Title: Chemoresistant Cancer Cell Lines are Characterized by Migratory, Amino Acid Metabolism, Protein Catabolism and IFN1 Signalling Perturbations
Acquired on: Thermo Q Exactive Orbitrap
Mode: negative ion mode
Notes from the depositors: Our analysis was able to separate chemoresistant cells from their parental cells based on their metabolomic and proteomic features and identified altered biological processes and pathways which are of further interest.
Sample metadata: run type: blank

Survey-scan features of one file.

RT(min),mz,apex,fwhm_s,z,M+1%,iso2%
11.85,145.0446,1.4e5,11,-,-,-
11.87,96.9695,6.2e5,245,-,-,-
11.87,242.8918,1.2e5,6,-,-,-
11.87,426.5626,1.2e5,6,-,-,-
11.88,536.4466,2.8e5,77,-,-,-
11.88,377.9818,1.4e5,10,-,-,-
11.88,121.0503,1.3e5,26,-,-,-
11.88,196.8752,1.1e5,6,-,-,-
11.90,177.0917,1.8e5,17,-,-,-
11.90,290.0288,1.5e5,40,-,-,-
11.90,236.8743,1.2e5,5,-,-,-
11.90,272.0178,1.2e5,12,-,-,-
11.91,121.0292,1.4e5,18,-,-,-
11.91,162.8469,1.1e5,7,-,-,-
11.93,585.2026,1.3e5,6,-,-,-
11.94,131.0347,1.9e5,65,-,-,-
11.94,154.9302,1.5e5,24,-,-,-
11.94,113.0242,1.4e5,43,-,-,-
11.94,138.9261,1.3e5,12,-,-,-
11.96,114.9049,2.0e5,21,-,-,-
11.96,222.8038,1.3e5,7,-,-,-
11.96,340.7118,1.3e5,12,-,-,-
11.96,173.0815,1.3e5,17,-,-,-
11.97,229.7904,3.8e5,114,-,-,-
11.97,203.8683,3.6e5,17,-,-,-
11.97,494.5917,2.5e5,16,-,-,-
11.97,329.2696,1.4e5,7,-,-,-
12.00,90.9711,2.4e5,36,-,-,-
12.02,235.1696,1.2e5,5,-,-,-
12.03,265.1471,1.3e5,11,-,-,-
12.05,205.8000,2.2e5,14,-,-,-
12.05,203.8028,2.1e5,9,-,-,-
12.05,225.1491,1.2e5,6,-,-,-
12.06,175.0607,2.3e5,42,-,-,-
12.06,205.8163,2.2e5,5,-,-,-
12.06,232.7873,1.4e5,5,-,-,-
12.08,251.7798,2.2e5,151,-,-,-
12.08,286.8734,2.1e5,36,-,-,-
12.10,115.0398,3.0e5,5,-,-,-
12.10,338.6522,2.7e5,30,-,-,-
12.10,205.8580,2.4e5,7,-,-,-
12.10,307.7609,1.9e5,22,-,-,-
12.10,292.7331,1.8e5,11,-,-,-
12.10,203.8596,1.8e5,15,-,-,-
12.10,159.0659,1.5e5,26,-,-,-
12.10,171.1024,1.3e5,4,-,-,-
12.10,414.5897,1.1e5,20,-,-,-
12.11,312.6972,9.1e5,104,-,-,-
12.11,310.6983,4.3e5,100,-,-,-
12.11,490.5956,2.7e5,26,-,-,-
12.11,412.5919,1.6e5,25,-,-,-
12.11,188.8288,1.3e5,10,-,-,-
12.13,226.7991,1.5e5,44,-,-,-
12.13,565.5568,1.4e5,10,-,-,-
12.13,329.2694,1.4e5,19,-,-,-
12.13,139.0068,1.4e5,13,-,-,-
12.13,224.8978,1.3e5,10,-,-,-
12.14,316.6921,4.8e5,77,-,-,-
12.14,222.8985,1.8e5,42,-,-,-
12.14,332.6800,1.4e5,7,-,-,-
12.16,534.4488,5.9e5,80,-,-,-
12.16,113.0242,1.6e5,15,-,-,-
12.16,171.1386,1.6e5,34,-,-,-
12.16,129.0190,1.3e5,8,-,-,-
12.19,220.9018,3.4e5,39,-,-,-
12.19,203.8663,2.6e5,6,-,-,-
12.19,315.7314,2.5e5,22,-,-,-
12.20,161.0451,1.3e5,15,-,-,-
12.20,126.9028,1.1e5,9,-,-,-
12.22,410.6281,1.9e5,45,-,-,-
12.22,268.8711,1.7e5,37,-,-,-
12.22,102.0557,1.1e5,5,-,-,-
12.26,312.0107,2.8e5,32,-,-,-
12.26,205.8162,2.5e5,10,-,-,-
12.26,203.8186,2.0e5,10,-,-,-
12.26,292.7328,1.9e5,4,-,-,-
12.26,288.8705,1.7e5,16,-,-,-
12.26,220.7903,1.5e5,40,-,-,-
12.26,176.9107,1.5e5,13,-,-,-
12.26,340.7122,1.2e5,9,-,-,-
12.28,526.4584,7.2e5,77,-,-,-
12.28,88.0402,2.8e5,26,-,-,-
12.28,232.7874,1.9e5,6,-,-,-
12.28,158.8509,1.7e5,45,-,-,-
12.28,262.9071,1.6e5,12,-,-,-
12.28,253.2168,1.2e5,11,-,-,-
12.29,222.9146,2.5e5,43,-,-,-
12.29,288.1564,1.4e5,9,-,-,-
12.31,377.9819,2.0e5,45,-,-,-
12.31,436.5503,1.4e5,13,-,-,-
12.32,290.0288,1.3e5,11,-,-,-
12.32,240.7530,1.1e5,8,-,-,-
12.34,205.8579,2.1e5,12,-,-,-
12.34,630.3502,1.5e5,9,-,-,-
12.34,225.1491,1.2e5,10,-,-,-
12.35,174.9125,2.3e5,33,-,-,-
12.37,171.1387,1.6e5,35,-,-,-
12.37,176.8169,1.3e5,7,-,-,-
12.37,241.2170,1.2e5,19,-,-,-
12.37,280.7084,1.1e5,6,-,-,-
12.38,242.8917,2.0e5,34,-,-,-
12.38,480.7997,1.3e5,8,-,-,-
12.38,235.1695,1.3e5,24,-,-,-
12.38,119.9514,1.1e5,16,-,-,-
12.40,90.9711,1.8e5,38,-,-,-
12.40,262.9069,1.4e5,11,-,-,-
12.41,394.8507,1.8e5,9,-,-,-
12.41,140.9169,1.1e5,24,-,-,-
12.43,232.7874,2.0e5,10,-,-,-
12.45,374.8351,2.1e5,29,-,-,-
12.46,628.3520,1.7e5,30,-,-,-
12.46,290.0129,1.5e5,10,-,-,-
12.46,310.7512,1.4e5,8,-,-,-
12.46,143.1074,1.3e5,20,-,-,-
12.46,281.2483,1.2e5,12,-,-,-
12.48,428.5600,3.7e5,74,-,-,-
12.48,434.5531,3.1e5,67,-,-,-
12.48,173.0817,2.1e5,6,-,-,-
12.48,203.8082,1.5e5,20,-,-,-
12.48,204.8977,1.5e5,9,-,-,-
12.48,388.6957,1.4e5,19,-,-,-
12.49,145.0443,1.3e5,16,-,-,-
12.51,224.8014,2.8e5,23,-,-,-
12.51,119.9431,1.3e5,6,-,-,-
12.51,207.8636,1.2e5,5,-,-,-
12.52,131.0904,4.6e5,285,-,-,-
12.52,278.7108,2.5e5,67,-,-,-
12.54,291.8957,1.9e5,18,-,-,-
12.54,442.8052,1.5e5,22,-,-,-
12.54,357.8587,1.3e5,5,-,-,-
12.54,171.1025,1.3e5,5,-,-,-
12.54,394.8503,1.2e5,5,-,-,-
12.54,311.7356,1.2e5,5,-,-,-
12.54,460.8077,1.2e5,10,-,-,-
12.55,432.5548,6.0e5,72,-,-,-
12.55,356.8602,1.7e5,29,-,-,-
12.55,292.7326,1.6e5,16,-,-,-
12.55,161.0451,1.5e5,5,-,-,-
12.55,212.8447,1.5e5,16,-,-,-
12.55,180.8126,1.4e5,13,-,-,-
12.55,436.5503,1.3e5,18,-,-,-
12.55,561.5618,1.2e5,18,-,-,-
12.57,440.8074,2.5e5,40,-,-,-
12.57,480.8004,1.9e5,18,-,-,-
12.57,334.8706,1.5e5,12,-,-,-
12.58,421.8368,1.4e5,15,-,-,-
12.58,288.1561,1.3e5,14,-,-,-
12.58,412.5912,1.1e5,11,-,-,-
12.60,205.8661,3.3e5,30,-,-,-
12.60,426.5620,1.4e5,37,-,-,-
12.61,367.8557,3.1e5,26,-,-,-
12.61,289.9006,1.3e5,8,-,-,-
12.61,281.2484,1.2e5,5,-,-,-
12.61,329.2684,1.2e5,13,-,-,-
12.66,376.8565,1.7e5,19,-,-,-
12.66,242.8917,1.3e5,8,-,-,-
12.67,291.8955,2.1e5,14,-,-,-
12.67,318.6890,1.7e5,9,-,-,-
12.67,237.1236,1.4e5,10,-,-,-
12.67,414.6245,1.4e5,24,-,-,-
12.67,126.0557,1.4e5,46,-,-,-
12.69,430.5578,5.7e5,82,-,-,-
12.69,205.8116,3.6e5,53,-,-,-
12.69,203.8141,3.0e5,15,-,-,-
12.69,319.6985,2.7e5,57,-,-,-
12.69,332.6799,1.4e5,5,-,-,-
12.70,314.8734,2.2e5,18,-,-,-
12.70,344.8764,2.1e5,36,-,-,-
12.70,205.8057,1.9e5,16,-,-,-
12.70,87.0085,1.7e5,43,-,-,-
12.70,161.0453,1.5e5,18,-,-,-
12.70,368.8541,1.4e5,16,-,-,-
12.70,114.9148,1.1e5,17,-,-,-
12.72,249.7815,3.3e5,15,-,-,-
12.72,325.6915,3.3e5,34,-,-,-
12.72,365.7310,1.6e5,27,-,-,-
12.72,515.8086,1.5e5,6,-,-,-
12.72,130.9310,1.5e5,15,-,-,-
12.72,180.9343,1.2e5,18,-,-,-
12.73,232.7875,1.9e5,15,-,-,-
12.73,1014.6702,1.6e5,4,-,-,-
12.73,396.6577,1.2e5,6,-,-,-
12.73,458.8105,1.1e5,7,-,-,-
12.76,323.8743,1.6e5,32,-,-,-
12.76,397.8580,1.6e5,18,-,-,-
12.76,286.8735,1.2e5,5,-,-,-
12.78,205.8581,2.0e5,12,-,-,-
12.78,203.8600,1.4e5,5,-,-,-
12.78,102.0558,1.4e5,15,-,-,-
12.78,280.7083,1.2e5,10,-,-,-
12.79,205.7997,1.6e5,7,-,-,-
12.79,105.9389,1.3e5,10,-,-,-
12.81,325.9030,1.6e5,5,-,-,-
12.81,299.7633,1.4e5,19,-,-,-
12.83,310.7509,1.5e5,8,-,-,-
12.83,145.0446,1.5e5,15,-,-,-
12.84,387.8512,2.2e5,39,-,-,-
12.84,234.7737,2.0e5,6,-,-,-
12.84,473.8208,2.0e5,27,-,-,-
12.84,204.8977,1.7e5,29,-,-,-
